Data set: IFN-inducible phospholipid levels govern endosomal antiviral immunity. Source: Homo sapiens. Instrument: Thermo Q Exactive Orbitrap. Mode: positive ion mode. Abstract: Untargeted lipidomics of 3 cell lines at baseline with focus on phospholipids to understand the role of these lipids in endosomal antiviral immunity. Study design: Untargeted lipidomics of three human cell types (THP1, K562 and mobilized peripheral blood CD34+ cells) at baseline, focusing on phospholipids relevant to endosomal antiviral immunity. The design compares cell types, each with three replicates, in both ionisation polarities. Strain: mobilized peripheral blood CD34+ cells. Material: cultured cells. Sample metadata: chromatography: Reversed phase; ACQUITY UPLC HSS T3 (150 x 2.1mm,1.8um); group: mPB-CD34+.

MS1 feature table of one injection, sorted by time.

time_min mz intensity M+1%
9.67 818.0606 1.9e4 -
9.67 902.4831 1.8e4 -
9.67 901.4805 1.8e4 -
9.67 769.5585 1.8e4 -
9.67 856.5371 1.7e4 -
9.67 210.1966 1.5e4 -
9.67 234.9174 1.5e4 -
9.67 155.1752 1.3e4 -
9.67 155.1337 1.3e4 -
9.67 126.0915 1.3e4 -
9.67 227.0013 1.2e4 -
9.68 915.5439 1.2e5 54
9.68 846.5399 6.6e4 48
9.68 806.0605 4.5e4 -
9.68 888.5246 2.3e4 -
9.68 795.0673 2.3e4 -
9.68 912.5711 1.8e4 -
9.68 423.7691 1.8e4 -
9.68 185.0574 1.7e4 -
9.68 216.0908 1.3e4 -
9.68 852.4656 1.2e4 -
9.70 184.0733 9.6e4 -
9.70 717.5895 6.7e4 61
9.70 1265.8460 4.7e4 68
9.70 925.5256 2.6e4 -
9.70 183.1823 2.4e4 -
9.70 892.6521 2.2e4 -
9.70 831.0693 2.1e4 -
9.70 909.5272 1.9e4 -
9.70 258.1379 1.7e4 -
9.70 237.1373 1.7e4 -
9.70 928.4997 1.3e4 -
9.70 686.5563 1.3e5 41
9.70 816.5509 6.0e4 63
9.70 805.6196 5.9e4 45
9.70 784.4867 3.7e4 47
9.70 819.0677 2.9e4 -
9.70 692.5154 2.9e4 -
9.70 794.0602 2.4e4 -
9.70 277.1689 2.0e4 -
9.70 292.8759 2.0e4 -
9.70 491.4072 1.8e4 -
9.70 878.4816 1.6e4 -
9.70 198.1984 1.2e4 -
9.73 720.5534 7.8e4 54
9.73 251.2008 1.6e4 -
9.73 302.1963 1.5e4 -
9.73 244.0606 1.3e4 -
9.73 891.5436 1.2e5 49
9.73 842.6372 1.1e5 49
9.73 856.5818 1.0e5 52
9.73 738.5039 9.8e4 45
9.73 822.5404 4.8e4 54
9.73 864.5239 2.5e4 -
9.73 901.5233 2.2e4 -
9.73 807.0663 2.2e4 -
9.73 888.5695 2.0e4 -
9.73 760.4868 2.0e4 -
9.73 904.5007 1.7e4 -
9.73 241.1226 1.5e4 -
9.73 259.0966 1.1e4 -
9.75 625.5186 3.2e4 -
9.75 824.5904 2.3e4 -
9.75 906.5966 2.0e4 -
9.75 169.1775 1.9e4 -
9.75 516.9660 1.4e4 -
9.75 252.2280 1.4e4 -
9.75 180.0453 1.3e4 -
9.76 1194.8179 1.3e5 94
9.76 1235.8445 1.0e5 83
9.76 155.1478 5.4e4 -
9.76 804.4919 5.0e4 -
9.76 895.4783 3.2e4 -
9.76 183.0782 1.8e4 -
9.76 129.1105 1.3e4 -
9.78 628.9585 1.7e4 -
9.78 236.0426 1.5e4 -
9.78 272.2584 1.4e4 -
9.79 786.5012 5.4e4 50
9.79 127.1274 3.6e4 -
9.79 662.5003 2.6e4 -
9.79 882.5974 2.6e4 -
9.79 414.4305 2.5e4 -
9.79 469.4251 2.4e4 -
9.79 941.5596 2.2e4 -
9.79 836.5140 2.0e4 -
9.79 601.5182 1.9e4 -
9.79 657.4604 1.3e4 -
9.81 672.5413 2.5e4 -
9.81 158.0123 2.1e4 -
9.81 842.5704 1.8e4 -
9.81 612.9844 1.6e4 -
9.81 692.5571 1.3e4 -
9.82 238.0609 3.5e4 -
9.82 797.5872 2.8e4 -
9.82 192.9445 1.5e4 -
9.82 153.0635 1.4e4 -
9.84 218.0101 9.1e4 -
9.84 704.5226 1.8e4 -
9.84 221.9793 1.7e4 -
9.84 823.6035 1.7e4 -
9.84 194.9605 1.6e4 -
9.84 143.9809 1.3e4 -
9.84 132.0843 1.2e4 -
9.84 271.2268 1.2e4 -
9.85 544.4573 6.7e4 -
9.85 818.5681 5.7e4 62
9.85 770.5097 3.9e4 -
9.85 368.3888 3.3e4 -
9.85 807.6343 2.0e4 -
9.85 585.4836 1.9e4 -
9.85 169.1638 1.8e4 -
9.85 235.9869 1.3e4 -
9.85 150.1278 1.0e4 -
9.87 766.5733 8.1e4 -
9.87 705.5268 3.2e4 -
9.87 159.0079 1.0e4 -
9.88 917.5599 6.3e4 56
9.88 774.5425 5.3e4 -
9.88 718.5734 3.3e4 43
9.88 243.0318 1.5e4 -
9.90 814.5341 1.1e5 46
9.90 754.5375 9.9e4 50
9.90 700.5719 9.1e4 43
9.90 841.5279 9.0e4 49
9.90 753.5874 5.5e4 35
9.90 730.5380 4.5e4 45
9.90 197.1974 2.7e4 -
9.90 908.6116 1.9e4 -
9.90 886.6311 1.0e5 63
9.90 798.5984 3.9e4 -
9.90 741.5979 2.3e4 -
9.90 285.2252 1.4e4 -
9.93 792.6198 1.3e5 41
9.93 768.4931 6.9e4 48
9.93 808.0767 3.2e4 -
9.93 235.2284 2.0e4 -
9.93 826.6452 1.8e4 -
9.93 854.4786 1.7e4 -
9.93 183.1760 1.2e4 -
9.93 1484.1040 5.3e4 100
9.93 816.5868 5.2e4 46
9.93 141.1328 4.7e4 -
9.93 864.5694 3.2e4 74
9.93 132.1331 3.0e4 -
9.93 163.1329 2.4e4 -
9.93 943.5743 2.4e4 -
9.93 127.1181 2.3e4 -
9.93 844.5839 2.3e4 74
9.93 190.1438 2.0e4 -
9.93 136.0872 1.4e4 -
9.93 267.1953 1.3e4 -
9.95 783.0686 8.6e4 20
9.95 877.5242 4.9e4 63
9.95 772.0757 4.6e4 -
9.95 840.5248 3.1e4 -
9.95 852.6585 3.0e4 -
9.95 855.6336 2.9e4 -
9.95 861.5280 2.8e4 -
9.95 880.4973 2.8e4 -
9.95 789.0432 2.6e4 87
9.95 876.5234 2.6e4 -
9.95 140.1071 1.6e4 -
9.95 146.1176 1.6e4 -
9.96 894.6685 9.5e4 49
9.96 744.5890 9.1e4 55
9.96 155.1480 6.4e4 -
9.96 159.0416 4.0e4 -
9.96 858.5530 3.2e4 61
9.96 794.5076 2.8e4 -
9.96 185.0574 2.6e4 -
9.96 853.4785 2.5e4 -
9.96 821.0848 2.5e4 -
9.96 779.5585 2.3e4 -
9.96 556.5301 2.2e4 -
9.96 127.1182 2.1e4 -
9.98 700.5277 6.7e4 42
9.98 796.0766 6.5e4 31
9.98 783.6365 5.6e4 45
9.98 785.0840 4.8e4 -
9.98 546.9557 3.7e4 -
9.98 757.6214 3.7e4 44
9.98 890.5849 3.6e4 -
9.98 866.5401 2.9e4 -
9.98 163.1692 1.9e4 -
9.98 183.1767 1.4e4 -
9.99 893.5588 1.2e5 52
9.99 824.5562 9.4e4 49
9.99 770.6017 6.6e4 49
9.99 577.5171 4.5e4 -
9.99 762.5019 3.4e4 -
9.99 530.4775 3.2e4 -
9.99 480.9265 2.9e4 -
9.99 1479.1180 2.5e4 -
9.99 810.0900 2.5e4 -
9.99 787.6789 2.4e4 -
9.99 535.4333 2.4e4 -
9.99 879.4949 2.0e4 -
9.99 450.9367 2.0e4 -
9.99 434.9629 1.9e4 -
